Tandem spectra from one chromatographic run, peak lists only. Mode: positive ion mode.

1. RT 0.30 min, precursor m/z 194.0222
Very strong: [118.0863]
Strong: [135.0029]
Medium: [194.0223 / 119.0898]
Weak: [136.0063 / 134.0190 / 82.9451 / 80.9480 / 76.0760 / 58.0654]

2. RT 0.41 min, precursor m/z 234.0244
Very strong: [176.0658]
Medium: [224.0805 / 216.0545 / 207.0542 / 206.0697 / 189.0443 / 188.1273 / 136.0482 / 84.9597]
Weak: [151.9767 / 131.9505 / 113.9636 / 86.0965 / 56.9653]

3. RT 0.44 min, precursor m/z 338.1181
Very strong: [218.0765]
Medium: [176.0657 / 174.0867 / 162.0550 / 160.0757 / 62.9821]
Weak: [338.1188 / 219.0800 / 143.0314 / 116.9922]

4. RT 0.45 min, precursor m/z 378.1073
Very strong: [272.0801 / 204.0909 / 186.0799 / 136.0481]
Strong: [290.0908 / 248.0804 / 246.1012 / 230.0699 / 228.0906 / 135.0032]
Medium: [160.0758 / 116.9858 / 80.9479 / 56.9652]

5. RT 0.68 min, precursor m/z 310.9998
Very strong: [182.9965 / 164.9860]
Strong: [288.9666 / 264.9685 / 185.0121]
Medium: [306.9795 / 288.9271 / 220.0832 / 201.0064 / 182.0811 / 165.0546 / 137.0579 / 136.0753 / 56.9652]

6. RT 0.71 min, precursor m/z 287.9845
Very strong: [182.9964]
Strong: [264.9683 / 185.0126 / 164.9856 / 90.9768]
Medium: [243.0483 / 237.9087 / 203.0224 / 201.0062 / 178.0854 / 167.0021 / 131.9741 / 126.0221 / 56.9653]

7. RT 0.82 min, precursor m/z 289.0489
Very strong: [261.0543]
Strong: [279.0647 / 217.0650]
Medium: [262.0581 / 243.0456 / 235.0759 / 215.0491 / 192.0329 / 174.0224 / 84.9597 / 56.9652]
Weak: [233.0602 / 206.0482 / 90.9766]

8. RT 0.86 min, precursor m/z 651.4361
Very strong: [447.1349 / 261.0544]
Strong: [279.0644]
Medium: [448.1368 / 430.1078 / 402.1113 / 262.0572 / 217.0652 / 188.0704]
Weak: [547.4274 / 449.3781 / 316.0593 / 280.0674 / 243.0440]

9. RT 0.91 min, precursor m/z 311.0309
Very strong: [311.0307]
Medium: [306.0419 / 283.0367 / 208.0051 / 179.0805 / 84.0807 / 66.0849]
Weak: [65.0751]

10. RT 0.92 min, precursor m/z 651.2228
Very strong: [447.1340 / 261.0544]
Strong: [279.0650]
Medium: [448.1342 / 430.1060 / 402.1128 / 316.0594 / 243.0432 / 235.0757 / 217.0645 / 205.0975 / 188.0703]
Weak: [262.0584 / 261.0264]

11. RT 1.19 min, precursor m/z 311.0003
Very strong: [287.9843 / 224.0231]
Strong: [305.9952 / 242.0342 / 206.0128 / 196.0279 / 178.0175]
Medium: [269.9748 / 208.0280 / 198.0440 / 180.0334]
Weak: [288.9277 / 175.0345 / 56.9653]

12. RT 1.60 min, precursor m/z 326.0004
Very strong: [223.0277]
Strong: [320.9940 / 302.9841 / 274.9057 / 247.1182 / 241.0388 / 205.0172]
Medium: [298.9356 / 292.9160 / 258.9101 / 226.9145]
Weak: [150.0525 / 55.0337]

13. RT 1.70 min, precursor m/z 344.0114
Very strong: [320.9943 / 302.9838 / 223.0278]
Strong: [241.0376]
Medium: [232.9287 / 201.0394 / 163.0761 / 131.0874 / 110.9858]
Weak: [84.0551]

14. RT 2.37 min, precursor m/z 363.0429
Very strong: [363.0434 / 353.0591]
Strong: [335.0481 / 208.0392 / 186.0524]
Medium: [354.0618 / 344.0523 / 317.0366 / 226.0498 / 180.0446 / 84.9598]
Weak: [271.0869 / 198.0552 / 187.0573]

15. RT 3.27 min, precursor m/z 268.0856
Very strong: [245.0695]
Strong: [263.0803 / 227.0582]
Medium: [209.1165 / 121.0647 / 105.0337]
Weak: [209.0475 / 193.0840 / 189.0446 / 135.0818 / 93.0697 / 80.9151 / 61.0883 / 57.0340]

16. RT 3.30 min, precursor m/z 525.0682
Very strong: [479.0633]
Strong: [254.9794 / 210.9888 / 192.9788]
Medium: [417.9254 / 272.9883 / 233.9347 / 205.1613 / 193.1774 / 170.9586 / 166.9633 / 142.9619 / 138.9681 / 124.9522]

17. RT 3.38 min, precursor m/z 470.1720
Very strong: [383.1038]
Strong: [192.0565 / 191.0486]
Medium: [396.1349 / 367.1075 / 298.1407]
Weak: [470.1715 / 411.1555 / 384.1065 / 323.9476 / 316.2898 / 174.0235 / 135.0009 / 54.9969]

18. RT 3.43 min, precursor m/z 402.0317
Very strong: [379.0161]
Strong: [361.0053]
Medium: [397.0265 / 380.0198 / 317.0693 / 299.0584]
Weak: [402.0327 / 333.0637 / 315.0530 / 213.0071 / 209.1534 / 191.1432 / 135.0804 / 109.0646]

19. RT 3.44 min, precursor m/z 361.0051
Very strong: [317.0686 / 265.0830]
Strong: [361.0056 / 299.0589]
Medium: [333.0634 / 281.0811 / 265.1084 / 213.0074 / 101.0027]
Weak: [112.1345 / 62.9466 / 57.0763]

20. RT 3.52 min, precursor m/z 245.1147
Very strong: [245.1146]
Strong: [217.0751 / 170.0594 / 84.9596]
Medium: [235.0859 / 199.0643 / 184.1693 / 91.9263 / 56.9654]
Weak: [240.9116 / 185.0605 / 175.0634 / 121.0651 / 120.9807]

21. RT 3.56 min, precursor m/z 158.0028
Very strong: [125.0025]
Strong: [128.9507 / 106.9919 / 97.0076 / 55.9349]
Medium: [153.9560 / 146.9613 / 135.9454 / 125.9611 / 102.0911 / 88.9684 / 78.9971 / 56.9652]
Weak: [90.9478]

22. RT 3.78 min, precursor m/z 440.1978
Very strong: [353.1297]
Strong: [366.1612 / 192.0565]
Medium: [440.1961 / 381.1852 / 354.1332 / 337.1323 / 191.0489]
Weak: [396.2091 / 380.1777 / 369.4124 / 268.1669 / 177.0554 / 90.9516]

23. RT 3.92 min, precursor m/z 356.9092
Very strong: [90.9766]
Strong: [220.9345]
Medium: [288.9200]
Weak: [169.9292 / 118.9410 / 115.1271 / 88.9353]

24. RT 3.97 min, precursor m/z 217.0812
Very strong: [217.0813]
Strong: [80.9480]
Medium: [176.9717 / 157.0260 / 62.9820]
Weak: [202.1240 / 194.9438 / 131.8828 / 90.9768 / 81.8777 / 72.0815]

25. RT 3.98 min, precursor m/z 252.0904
Very strong: [247.0851]
Strong: [229.0749 / 203.0954]
Medium: [210.9502 / 80.9479]
Weak: [228.9152 / 221.1054 / 209.0491 / 124.9779 / 107.0782 / 87.0440 / 59.0496]

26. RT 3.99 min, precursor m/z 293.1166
Very strong: [247.0851]
Strong: [229.0745]
Medium: [265.0956 / 203.0960]
Weak: [270.0998 / 232.9292 / 221.1063 / 168.1015 / 161.0138 / 90.9769]

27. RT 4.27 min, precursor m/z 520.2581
Very strong: [497.2426]
Strong: [479.2312 / 451.2365 / 433.2263 / 148.0040]
Medium: [520.2657 / 498.2467 / 460.4526 / 454.1244 / 330.8583 / 236.7637 / 232.2835]
Weak: [220.0020]

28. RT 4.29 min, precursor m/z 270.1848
Very strong: [270.1851]
Medium: [135.0029]
Weak: [242.1499 / 241.1453 / 240.1384 / 233.1518 / 228.1394 / 140.0682 / 107.0856]

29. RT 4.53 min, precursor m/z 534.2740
Very strong: [465.2527 / 447.2426]
Medium: [466.2576 / 448.2441 / 429.2304 / 411.2193]
Weak: [483.2610 / 447.1807 / 262.9230 / 133.0497 / 64.9778]

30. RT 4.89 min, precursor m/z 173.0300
Very strong: [150.0142 / 122.0192]
Medium: [149.9403 / 148.9770 / 132.0035 / 130.0394 / 99.0032]
Weak: [130.9665 / 125.9611 / 123.0228 / 104.0084 / 89.9398 / 86.0964 / 72.0810]
